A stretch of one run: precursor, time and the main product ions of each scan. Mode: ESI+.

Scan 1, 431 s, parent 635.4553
mz,intensity
355.215,100
337.202,83
339.191,74
335.219,54
338.204,42
184.070,32
356.218,27
378.227,19
320.202,16
311.741,16

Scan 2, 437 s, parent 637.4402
mz,intensity
339.189,100
317.209,26
340.196,18
343.223,17
292.236,16
89.053,13
134.083,12
201.140,12
335.125,11
122.094,11

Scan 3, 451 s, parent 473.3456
mz,intensity
473.345,100
247.181,14
341.208,12
160.947,11
199.188,11
215.171,11
421.875,11
98.980,11
276.272,10
291.228,10

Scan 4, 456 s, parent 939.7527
mz,intensity
639.486,100
341.205,46
640.491,40
342.210,17
345.237,15
642.493,12
343.218,9
635.456,8
641.492,8
357.232,7

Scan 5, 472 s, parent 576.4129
mz,intensity
576.417,100
378.156,19
228.108,18
574.509,17
167.028,16
299.956,16
323.148,15
561.239,15
271.134,15
377.801,15

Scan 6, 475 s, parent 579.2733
mz,intensity
579.275,100
576.424,16
561.260,13
575.417,11
562.274,11
344.232,11
577.389,10
413.313,10
130.082,9
173.016,9

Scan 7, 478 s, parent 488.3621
mz,intensity
488.360,100
429.263,20
203.141,19
335.197,18
371.154,18
126.000,18
267.120,18
349.296,18
350.300,18
305.158,17

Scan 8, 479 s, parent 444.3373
mz,intensity
444.333,100
338.189,12
384.242,10
274.101,10
283.270,10
245.197,10
241.149,10
133.097,9
159.018,9
206.047,9

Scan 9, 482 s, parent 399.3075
mz,intensity
399.311,100
214.042,15
147.110,14
184.067,14
130.051,13
175.106,12
232.026,12
116.008,12
135.109,12
217.188,12

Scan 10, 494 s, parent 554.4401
mz,intensity
340.319,100
283.264,27
341.322,25
102.084,21
123.112,21
366.336,19
81.064,18
197.031,15
300.283,15
342.323,15

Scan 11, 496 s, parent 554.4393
mz,intensity
340.320,100
283.260,41
341.320,23
554.444,22
497.279,21
284.266,19
123.112,16
102.088,14
252.163,11
552.477,11

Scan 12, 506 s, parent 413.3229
mz,intensity
413.321,100
127.068,14
109.095,14
163.146,13
170.099,12
135.104,12
190.031,11
105.025,11
171.083,11
266.280,11

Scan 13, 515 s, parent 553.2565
mz,intensity
553.257,100
81.063,9
420.193,9
419.180,8
395.207,7
113.148,6
130.073,6
353.358,6
388.737,6
150.095,6

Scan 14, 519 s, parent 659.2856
mz,intensity
659.284,100
124.121,19
184.068,19
495.266,18
395.084,15
639.308,15
337.166,14
218.191,14
202.195,14
303.239,14

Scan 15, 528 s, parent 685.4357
mz,intensity
184.072,100
685.436,35
301.069,17
83.078,16
97.098,15
107.070,15
397.363,15
86.089,14
563.493,14
309.160,14

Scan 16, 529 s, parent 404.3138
mz,intensity
120.077,100
184.074,46
319.162,44
104.053,38
121.064,36
182.076,33
86.091,32
238.133,32
95.081,32
103.004,32

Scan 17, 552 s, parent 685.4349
mz,intensity
685.432,100
327.227,29
184.070,17
117.081,12
148.049,10
585.687,9
683.442,9
227.131,9
329.248,9
109.095,9

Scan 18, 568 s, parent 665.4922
mz,intensity
665.493,100
551.329,17
166.092,17
495.264,15
421.237,15
232.134,13
264.272,13
439.202,12
663.489,11
409.251,11

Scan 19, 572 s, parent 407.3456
mz,intensity
184.071,100
264.264,70
407.340,17
155.028,16
214.134,15
115.113,15
86.091,14
162.976,14
320.310,13
88.029,13

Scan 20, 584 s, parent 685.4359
mz,intensity
685.437,100
319.229,16
320.233,14
683.462,13
263.242,11
683.420,11
264.264,10
268.115,10
618.552,10
681.441,10

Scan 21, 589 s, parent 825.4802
mz,intensity
305.979,100
184.068,79
306.984,17
825.479,15
303.984,13
86.095,12
304.013,12
358.326,12
640.565,12
384.203,11

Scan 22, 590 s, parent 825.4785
mz,intensity
305.978,100
184.069,98
825.477,20
822.591,17
725.553,13
288.968,12
306.980,10
124.091,10
166.097,9
821.593,9

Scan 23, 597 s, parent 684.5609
mz,intensity
184.071,100
133.081,26
682.632,20
185.072,20
107.963,18
85.096,17
89.054,17
221.133,17
317.265,17
108.082,16

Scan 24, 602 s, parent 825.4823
mz,intensity
305.979,100
184.070,72
825.486,46
185.074,20
206.050,19
306.978,18
86.089,17
307.349,16
756.540,16
306.917,15

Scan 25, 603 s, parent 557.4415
mz,intensity
557.442,100
555.567,20
145.120,15
439.327,15
158.060,15
230.177,15
162.905,14
514.410,13
184.065,13
498.920,13

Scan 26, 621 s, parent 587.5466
mz,intensity
587.547,100
109.069,16
181.126,16
279.230,15
175.048,14
403.310,14
173.139,14
318.244,14
118.079,14
259.188,13

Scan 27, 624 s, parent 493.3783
mz,intensity
405.328,100
433.322,76
451.335,41
309.106,34
406.322,32
493.380,27
454.323,24
365.164,22
253.045,21
452.332,17

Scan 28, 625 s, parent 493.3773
mz,intensity
405.325,100
433.322,71
406.328,48
451.334,48
365.166,33
434.322,30
454.329,19
452.335,18
493.380,15
407.329,14

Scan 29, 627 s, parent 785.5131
mz,intensity
184.072,100
726.552,31
617.511,22
783.568,21
782.564,20
725.545,19
782.626,17
618.494,17
185.078,16
131.084,16

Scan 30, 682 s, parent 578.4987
mz,intensity
578.496,100
195.125,48
576.482,28
87.036,23
162.048,23
134.996,22
89.051,22
213.006,21
244.134,21
459.383,21

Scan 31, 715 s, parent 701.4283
mz,intensity
645.367,100
646.368,45
184.069,40
647.373,13
228.143,8
299.058,6
225.110,6
99.115,6
623.375,6
312.299,6

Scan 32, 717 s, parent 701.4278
mz,intensity
645.366,100
646.369,53
184.070,51
647.367,13
355.074,8
626.386,8
699.622,7
307.107,6
563.491,6
648.381,6

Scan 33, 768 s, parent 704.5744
mz,intensity
184.071,100
704.575,28
185.072,26
639.491,23
563.506,20
461.463,18
309.132,13
226.957,12
646.993,12
192.912,12

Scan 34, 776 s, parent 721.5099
mz,intensity
685.439,100
663.456,19
607.394,17
664.441,14
551.328,11
184.077,9
686.443,9
216.921,9
495.264,8
340.021,6

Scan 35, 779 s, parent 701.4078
mz,intensity
184.070,100
701.414,32
185.070,18
221.140,17
698.605,15
96.090,15
313.291,15
215.095,13
90.089,12
551.331,12

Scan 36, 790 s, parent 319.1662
mz,intensity
319.168,100
213.111,54
237.110,44
184.886,29
212.115,21
236.108,13
215.131,13
221.100,13
107.054,13
301.124,13

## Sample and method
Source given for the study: Homo sapiens
Instrument: maXis
Preparation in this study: Sputum-derived communities cultured in tubes, sectioned by depth, extracted with solvent; LC-MS/MS on a Bruker maXis.
Study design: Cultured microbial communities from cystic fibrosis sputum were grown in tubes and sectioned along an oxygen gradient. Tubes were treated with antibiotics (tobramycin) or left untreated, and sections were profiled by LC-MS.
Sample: material: sputum culture section
Study: 3D WinCF Tubes
Accession: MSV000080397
